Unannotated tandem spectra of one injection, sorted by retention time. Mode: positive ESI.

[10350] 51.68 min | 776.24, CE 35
Strong (>33%) at m/z 281.15 428.97 502.92 740.56.
Medium (8-33%) at m/z 222.89 250.89 297.03 325.13 341.00 355.04 371.01 444.97 518.68 739.33 757.41 758.38 759.43.
Weak (<8%) at m/z 729.54.

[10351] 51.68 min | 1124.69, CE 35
Strong (>33%) at m/z 1066.64.
Medium (8-33%) at m/z 1065.67 1105.84 1106.73.
Weak (<8%) at m/z 864.46 994.59 995.59 1038.66 1067.63 1096.70.

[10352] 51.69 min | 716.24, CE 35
Strong (>33%) at m/z 341.02 355.08 370.95 428.96 445.07.
Medium (8-33%) at m/z 223.10 267.03 281.09 296.90 325.07.
Weak (<8%) at m/z 207.11 250.99 358.47 444.44 503.00 518.78 666.35.

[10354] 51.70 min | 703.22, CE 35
Strong (>33%) at m/z 356.09 429.00 430.11 444.92 445.77 667.21 684.47 685.37.
Medium (8-33%) at m/z 267.33 281.16 341.15 354.92 370.96 371.81 503.26 665.16 667.90 686.33.

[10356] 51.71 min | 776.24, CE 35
Strong (>33%) at m/z 281.09 371.03 429.14 444.93 502.98 553.92 645.66 701.62 739.71 740.63 757.46 758.56 759.56.
Medium (8-33%) at m/z 267.18 341.20 355.04 423.64 744.44.

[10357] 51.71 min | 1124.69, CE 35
Strong (>33%) at m/z 1065.62 1066.61.
Medium (8-33%) at m/z 1105.63 1106.63.
Weak (<8%) at m/z 863.52 994.54 995.59 1038.68 1067.67 1095.65 1096.66.

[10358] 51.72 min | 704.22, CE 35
Strong (>33%) at m/z 685.45 686.25.
Medium (8-33%) at m/z 342.14 343.15 371.07 429.89 430.89 447.06 504.33 538.06 590.75 617.13 645.29 661.57 667.69 668.45 675.70 687.13.

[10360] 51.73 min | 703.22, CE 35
Strong (>33%) at m/z 430.08 666.59 667.41 684.48 685.37.
Medium (8-33%) at m/z 223.25 341.07 355.06 355.95 370.94 372.07 429.06 446.02 503.10 561.69 657.21 675.34 702.83.

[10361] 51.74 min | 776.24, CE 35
Strong (>33%) at m/z 281.15 371.06 503.06 739.53 740.46 757.33 758.14 759.37.
Medium (8-33%) at m/z 341.07 355.11 388.85 482.58 545.33 549.56 607.49 645.27 715.82 729.40.

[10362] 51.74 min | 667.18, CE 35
Strong (>33%) at m/z 648.38 649.35.
Medium (8-33%) at m/z 311.21 324.70 341.07 429.17 499.25 500.42 501.30 574.29 575.46 579.39 620.42 621.20 631.32 638.14 650.28 651.25.

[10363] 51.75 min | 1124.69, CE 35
Strong (>33%) at m/z 1065.72 1066.63.
Medium (8-33%) at m/z 995.55 1105.59 1106.64.
Weak (<8%) at m/z 864.60 994.51 1037.62 1038.70 1067.62 1095.83 1096.76.

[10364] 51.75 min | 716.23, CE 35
Strong (>33%) at m/z 341.09 355.14 370.94 428.94 444.94.
Medium (8-33%) at m/z 223.13 251.11 267.02 281.06 296.94 325.13.
Weak (<8%) at m/z 207.09 284.95 358.56 502.94 518.96 666.46 697.35.

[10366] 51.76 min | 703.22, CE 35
Strong (>33%) at m/z 355.96 371.02 372.06 428.99 430.02 444.90 445.90 503.19 667.19 684.53 685.39.
Medium (8-33%) at m/z 268.04 282.15 341.04 342.13 354.97 667.88 669.97.

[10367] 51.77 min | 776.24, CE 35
Strong (>33%) at m/z 281.10 371.07 429.03 502.85 740.55.
Medium (8-33%) at m/z 248.99 267.06 296.95 324.87 340.97 355.14 445.04 518.85 739.67 757.40 758.46 759.52.
Weak (<8%) at m/z 251.07.

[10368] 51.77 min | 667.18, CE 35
Strong (>33%) at m/z 311.29 341.10 574.36 575.38 610.12 621.27 631.08 648.44 649.33 650.05.
Medium (8-33%) at m/z 415.33 429.10 444.16 499.41 500.23 554.02 635.57 658.49.

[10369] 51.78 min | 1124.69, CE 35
Strong (>33%) at m/z 1066.63.
Medium (8-33%) at m/z 1065.64 1106.66.
Weak (<8%) at m/z 899.62 994.61 995.67 1038.69 1067.65 1096.70 1105.74 1107.48.

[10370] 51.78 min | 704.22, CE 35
Strong (>33%) at m/z 446.99 685.55 686.44.
Medium (8-33%) at m/z 281.12 357.19 428.99 430.15 431.08 464.57 482.02 509.64 538.47 604.52 656.66 666.41 667.55 668.58 687.30.

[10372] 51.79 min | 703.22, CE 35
Strong (>33%) at m/z 428.99 430.08 444.96 446.01 666.92 667.68 684.53 685.39.
Medium (8-33%) at m/z 281.23 296.98 341.10 342.05 355.16 370.95 372.03 462.61 656.93 687.36.

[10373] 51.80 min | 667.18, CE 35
Strong (>33%) at m/z 574.33 648.43 649.44.
Medium (8-33%) at m/z 311.40 325.28 341.04 499.45 501.41 532.47 553.46 573.42 575.26 609.54 620.33 621.29 630.69 635.59 638.48.

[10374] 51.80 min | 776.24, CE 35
Strong (>33%) at m/z 281.02 428.93 502.82 553.56 701.89 739.77 740.57 757.44 758.39 759.26.
Medium (8-33%) at m/z 267.11 313.33 354.96 371.00 505.19 554.36 661.26 767.14.

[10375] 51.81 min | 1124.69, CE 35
Strong (>33%) at m/z 1065.67 1066.63.
Medium (8-33%) at m/z 1106.64.
Weak (<8%) at m/z 994.55 995.61 1038.65 1067.61 1096.67 1105.65.

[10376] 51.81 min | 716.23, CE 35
Strong (>33%) at m/z 341.01 355.16 370.91 428.99 445.06.
Medium (8-33%) at m/z 223.13 251.03 267.08 281.06 296.96 325.14 444.43.
Weak (<8%) at m/z 207.19 358.81 502.94 518.87 666.59.

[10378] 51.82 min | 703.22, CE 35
Strong (>33%) at m/z 372.00 428.95 430.00 444.95 446.08 657.64 667.69 684.60 685.40.
Medium (8-33%) at m/z 342.24 355.02 355.98 371.13 503.34 642.61 644.90 661.21 666.99.

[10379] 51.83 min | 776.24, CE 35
Strong (>33%) at m/z 281.17 371.06 503.05 740.46 757.40 758.50.
Medium (8-33%) at m/z 267.04 341.07 388.68 428.95 444.77 518.72 607.64 645.48 701.92 715.96 744.55 759.52.

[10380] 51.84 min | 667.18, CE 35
Strong (>33%) at m/z 311.41 340.96 429.31 574.38 648.56 649.63.
Medium (8-33%) at m/z 325.14 428.40 445.36 500.36 575.24 579.07 610.20 621.33 630.90 631.51 635.48 650.76.

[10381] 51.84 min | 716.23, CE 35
Strong (>33%) at m/z 340.98 355.09 370.99 428.97 444.90.
Medium (8-33%) at m/z 223.14 250.99 267.08 281.08 297.11 325.08.
Weak (<8%) at m/z 207.19 285.00 358.68 502.85 518.81 666.55.

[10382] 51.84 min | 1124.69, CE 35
Strong (>33%) at m/z 1065.81 1066.69.
Medium (8-33%) at m/z 1105.79 1106.73.
Weak (<8%) at m/z 864.60 994.60 995.72 1038.66 1067.63 1096.64.

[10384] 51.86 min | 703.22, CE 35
Strong (>33%) at m/z 355.11 370.99 371.99 429.01 429.96 445.09 446.07 666.52 667.33 668.01 684.69 685.50.
Medium (8-33%) at m/z 266.98 281.01 341.26 342.13 463.08 665.70.

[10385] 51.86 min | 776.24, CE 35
Strong (>33%) at m/z 281.10 355.13 370.99 502.90 740.47.
Medium (8-33%) at m/z 251.18 267.12 296.87 341.03 428.61 429.26 444.93 518.96 702.42 739.47 757.46 758.54 759.46.

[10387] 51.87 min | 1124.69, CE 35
Strong (>33%) at m/z 1065.89 1066.69.
Medium (8-33%) at m/z 1067.74 1106.68.
Weak (<8%) at m/z 864.45 994.65 995.60 1038.67 1062.73 1096.63 1105.79 1107.72.

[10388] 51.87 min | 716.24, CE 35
Strong (>33%) at m/z 341.03 355.06 371.04 428.97 444.91.
Medium (8-33%) at m/z 223.13 250.97 267.01 281.12 296.98 325.05.
Weak (<8%) at m/z 207.10 249.03 285.02 358.64 502.98 518.75 666.38.

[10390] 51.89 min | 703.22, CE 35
Strong (>33%) at m/z 223.04 267.10 341.18 355.16 370.99 372.02 429.13 430.07 444.81 445.89 666.63 667.61 685.47.
Medium (8-33%) at m/z 281.11 282.15 342.12 356.19 684.46.

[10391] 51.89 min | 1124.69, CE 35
Strong (>33%) at m/z 1066.64.
Medium (8-33%) at m/z 1065.66 1067.60 1106.69.
Weak (<8%) at m/z 864.60 994.77 995.62 1038.62 1096.68 1105.65.

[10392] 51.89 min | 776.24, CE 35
Strong (>33%) at m/z 281.18 354.91 370.89 444.95 502.86 739.56 740.59 757.56 758.55 759.51.
Medium (8-33%) at m/z 251.00 267.06 297.02 341.08 429.13 579.15 701.96 753.94.

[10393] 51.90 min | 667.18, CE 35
Strong (>33%) at m/z 311.28 574.27 648.51 649.44.
Medium (8-33%) at m/z 263.16 324.77 341.01 429.18 500.25 501.40 553.50 606.93 610.09 620.46 621.47 623.37 630.47 631.28.

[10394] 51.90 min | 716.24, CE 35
Strong (>33%) at m/z 341.07 355.18 370.94 428.98 445.00.
Medium (8-33%) at m/z 223.05 250.99 267.15 281.07 297.09 325.14.
Weak (<8%) at m/z 207.06 285.05 358.79 463.20 518.96 666.38.

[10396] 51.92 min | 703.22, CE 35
Strong (>33%) at m/z 355.24 428.94 430.01 444.81 445.94 666.58 667.45 684.44 685.44.
Medium (8-33%) at m/z 223.09 267.11 281.09 296.83 341.08 370.85 371.93 629.26 665.50.

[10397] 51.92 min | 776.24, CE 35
Strong (>33%) at m/z 281.10 340.96 371.01 428.96 502.91 740.59 757.57.
Medium (8-33%) at m/z 249.08 267.09 355.10 444.78 518.83 645.62 701.71 702.47 739.43 758.70 759.74.

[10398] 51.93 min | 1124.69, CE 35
Strong (>33%) at m/z 1065.66 1066.63.
Medium (8-33%) at m/z 1105.72 1106.67.
Weak (<8%) at m/z 994.55 995.60 1038.63 1067.71 1096.60.

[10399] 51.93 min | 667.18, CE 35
Strong (>33%) at m/z 500.41 575.39 648.53 649.42.
Medium (8-33%) at m/z 311.31 341.12 429.07 444.47 499.38 574.32 585.47 607.42 609.52 610.38 623.92 631.25 639.37 650.60.

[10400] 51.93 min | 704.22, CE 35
Strong (>33%) at m/z 341.05 355.16 357.12 371.98 372.89 428.90 429.95 430.95 444.93 447.00 668.33 685.43 686.41.
Medium (8-33%) at m/z 267.01 281.02 283.07 370.91 446.04.

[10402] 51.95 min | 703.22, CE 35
Strong (>33%) at m/z 429.06 430.11 667.13 684.50 685.39.
Medium (8-33%) at m/z 282.01 314.78 371.11 372.02 444.88 445.98 463.34 554.50 643.25 657.56 665.23 670.53 686.17.

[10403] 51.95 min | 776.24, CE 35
Strong (>33%) at m/z 281.08 428.95 502.90 740.64.
Medium (8-33%) at m/z 265.18 267.10 325.13 341.01 355.15 371.08 444.81 518.79 645.32 726.38 740.00 757.29 758.37 759.52.

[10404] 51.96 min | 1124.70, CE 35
Strong (>33%) at m/z 1065.81 1066.68.
Medium (8-33%) at m/z 995.72 1067.63 1105.84 1106.73.
Weak (<8%) at m/z 864.46 994.63 1038.73 1096.71 1107.67.

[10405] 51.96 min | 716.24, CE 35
Strong (>33%) at m/z 341.11 355.13 370.95 428.93 444.89.
Medium (8-33%) at m/z 223.09 251.00 267.00 281.05 297.04 325.06.
Weak (<8%) at m/z 207.07 249.16 285.00 358.64 503.00 518.80 666.53.

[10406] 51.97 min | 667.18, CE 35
Strong (>33%) at m/z 311.45 574.39 648.37 649.33.
Medium (8-33%) at m/z 325.32 341.13 429.03 444.42 500.22 575.46 579.24 610.47 621.32 622.83 631.42 635.57 650.50 651.13.

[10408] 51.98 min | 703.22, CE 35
Strong (>33%) at m/z 372.04 428.99 430.08 444.87 445.94 666.49 667.45 684.62 685.49.
Medium (8-33%) at m/z 267.03 281.05 340.96 342.07 356.15 370.95 503.27 642.79 665.71.

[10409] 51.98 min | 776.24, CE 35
Strong (>33%) at m/z 281.02 370.98 429.08 502.81 740.48.
Medium (8-33%) at m/z 249.03 267.10 297.11 325.13 340.98 355.14 444.87 518.91 739.86.
Weak (<8%) at m/z 250.91 265.16 358.58 757.45.

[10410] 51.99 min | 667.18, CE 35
Strong (>33%) at m/z 574.32 648.43 649.47.
Medium (8-33%) at m/z 311.34 312.40 324.44 325.47 341.09 429.13 500.43 579.13 610.37 620.45 621.40 630.31 631.31 635.57 651.10.

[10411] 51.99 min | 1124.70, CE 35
Strong (>33%) at m/z 1065.66 1066.65.
Medium (8-33%) at m/z 1105.64 1106.64.
Weak (<8%) at m/z 994.58 995.57 1038.67 1067.72 1095.74 1096.63.

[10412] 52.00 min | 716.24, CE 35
Strong (>33%) at m/z 341.13 355.06 371.07 429.01 444.89.
Medium (8-33%) at m/z 223.09 251.02 267.14 281.05 297.03 325.01.
Weak (<8%) at m/z 207.07 284.97 358.53 503.04 518.86 666.59.

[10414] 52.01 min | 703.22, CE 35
Strong (>33%) at m/z 355.27 371.14 371.88 428.98 430.05 444.91 446.02 667.00 667.70 684.56 685.38.
Medium (8-33%) at m/z 267.13 268.15 281.01 341.06 342.04 503.22 657.70.

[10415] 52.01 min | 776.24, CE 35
Strong (>33%) at m/z 281.17 355.09 371.12 429.09 444.84 502.86 740.64.
Medium (8-33%) at m/z 249.09 251.11 265.13 267.05 297.02 341.08 518.71 702.12 739.71 758.75.
Weak (<8%) at m/z 759.76.

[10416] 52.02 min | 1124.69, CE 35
Strong (>33%) at m/z 1065.82 1066.71.
Medium (8-33%) at m/z 1105.72 1106.69.
Weak (<8%) at m/z 864.50 994.56 995.65 1038.65 1062.75 1067.70 1096.75.

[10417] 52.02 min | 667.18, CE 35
Strong (>33%) at m/z 311.25 340.90 500.28 501.40 574.42 575.32 621.52 631.13 648.40 649.41.
Medium (8-33%) at m/z 429.08 438.28 455.06 499.34 573.48 610.39 620.59 638.62.

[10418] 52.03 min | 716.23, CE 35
Strong (>33%) at m/z 341.05 355.07 370.98 428.97 444.90.
Medium (8-33%) at m/z 223.15 251.05 267.11 281.17 296.91 325.05 666.52.
Weak (<8%) at m/z 207.15 358.70 502.94 518.82.

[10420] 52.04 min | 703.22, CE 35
Strong (>33%) at m/z 356.03 370.96 372.00 428.99 429.95 445.02 446.03 666.87 667.65 685.38.
Medium (8-33%) at m/z 223.09 267.08 281.08 282.05 296.84 341.07 355.19 666.02.

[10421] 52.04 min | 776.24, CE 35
Strong (>33%) at m/z 281.04 429.03 503.09 740.52 757.51 758.56 759.37.
Medium (8-33%) at m/z 267.06 341.13 355.09 371.06 444.95 507.46 645.76 702.72 715.92 739.42 760.16.

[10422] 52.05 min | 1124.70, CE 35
Strong (>33%) at m/z 1065.82 1066.68.
Medium (8-33%) at m/z 1105.65 1106.66.
Weak (<8%) at m/z 864.55 994.66 995.61 1038.70 1067.62 1096.71.

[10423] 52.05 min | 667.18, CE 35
Strong (>33%) at m/z 311.34 340.97 574.34 648.37 649.45.
Medium (8-33%) at m/z 325.22 429.05 444.60 499.38 500.56 501.46 607.39 621.40 623.46 624.69 630.98 634.84 650.77.

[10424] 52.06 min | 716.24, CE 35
Strong (>33%) at m/z 341.10 355.06 370.93 428.97 444.93.
Medium (8-33%) at m/z 223.09 267.05 281.12 296.99 325.06.
Weak (<8%) at m/z 207.11 250.99 285.04 358.68 502.95 518.79 666.59.

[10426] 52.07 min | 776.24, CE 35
Strong (>33%) at m/z 281.10 429.00 502.77 740.55.
Medium (8-33%) at m/z 249.09 267.08 341.13 355.04 370.89 445.05 518.74 739.46 757.58 759.41.
Weak (<8%) at m/z 265.21 578.93 645.53 758.56.

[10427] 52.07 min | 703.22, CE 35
Strong (>33%) at m/z 371.04 428.97 430.07 445.09 445.97 666.68 667.66 684.49 685.43.
Medium (8-33%) at m/z 281.03 282.08 342.28 355.19 372.05 503.35 519.52 645.03 650.94.

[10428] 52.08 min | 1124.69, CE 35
Strong (>33%) at m/z 1065.66 1066.61.
Medium (8-33%) at m/z 1105.65 1106.64.
Weak (<8%) at m/z 864.58 994.65 995.60 1037.85 1038.74 1067.69 1095.61 1096.67.

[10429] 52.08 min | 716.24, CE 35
Strong (>33%) at m/z 341.05 355.04 370.98 429.02 444.97.
Medium (8-33%) at m/z 223.12 267.07 281.16 297.05 325.04.
Weak (<8%) at m/z 207.16 251.07 285.03 358.20 502.95 519.00 666.11 666.87.

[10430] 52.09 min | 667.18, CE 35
Strong (>33%) at m/z 621.41 648.41 649.54.
Medium (8-33%) at m/z 311.35 341.10 429.16 443.13 500.30 573.35 574.39 575.30 609.22 620.70 625.62 631.40 635.27 637.36 651.35.

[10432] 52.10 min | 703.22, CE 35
Strong (>33%) at m/z 342.13 356.11 371.03 372.05 429.07 430.09 444.95 446.02 666.85 667.61 684.46 685.48.
Medium (8-33%) at m/z 223.02 282.16 341.17 354.95 442.92 503.19.

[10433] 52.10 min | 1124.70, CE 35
Strong (>33%) at m/z 1065.75 1066.66.
Medium (8-33%) at m/z 1106.68.
Weak (<8%) at m/z 994.80 995.59 1038.61 1067.59 1096.67 1105.78.

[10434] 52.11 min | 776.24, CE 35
Strong (>33%) at m/z 281.03 355.13 370.98 429.06 502.83 740.22 740.87.
Medium (8-33%) at m/z 267.08 325.12 341.07 444.94 518.76 553.40 739.10 748.40 757.39 758.55 759.54.

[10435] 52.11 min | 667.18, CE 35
Strong (>33%) at m/z 621.37 648.47 649.40.
Medium (8-33%) at m/z 311.35 324.65 340.34 341.19 373.20 411.23 445.44 500.25 574.21 575.42 610.40 625.27 630.71 631.42 650.38.

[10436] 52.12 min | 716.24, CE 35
Strong (>33%) at m/z 341.10 355.17 371.00 428.95 444.92.
Medium (8-33%) at m/z 223.17 251.08 267.05 281.08 296.97 325.07.
Weak (<8%) at m/z 207.15 285.04 358.54 503.00 518.76 666.56.

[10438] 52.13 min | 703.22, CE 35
Strong (>33%) at m/z 371.00 371.91 429.08 430.02 444.80 445.80 666.34 667.53 684.01 684.75 685.49.
Medium (8-33%) at m/z 326.17 342.15 355.08 356.05 502.92 657.42 665.24.

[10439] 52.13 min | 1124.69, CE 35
Strong (>33%) at m/z 1065.67 1066.65.
Medium (8-33%) at m/z 1105.66 1106.67.
Weak (<8%) at m/z 994.55 995.60 1037.66 1038.66 1067.70 1095.70 1096.65.

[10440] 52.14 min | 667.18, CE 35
Strong (>33%) at m/z 648.53 649.43.
Medium (8-33%) at m/z 311.37 312.38 324.66 341.10 444.43 445.22 499.37 500.39 574.55 575.31 610.38 620.34 621.30 631.13 635.12 650.60.

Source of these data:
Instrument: LTQ-FT (Thermo Fisher Scientific)
Run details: blank injection
Data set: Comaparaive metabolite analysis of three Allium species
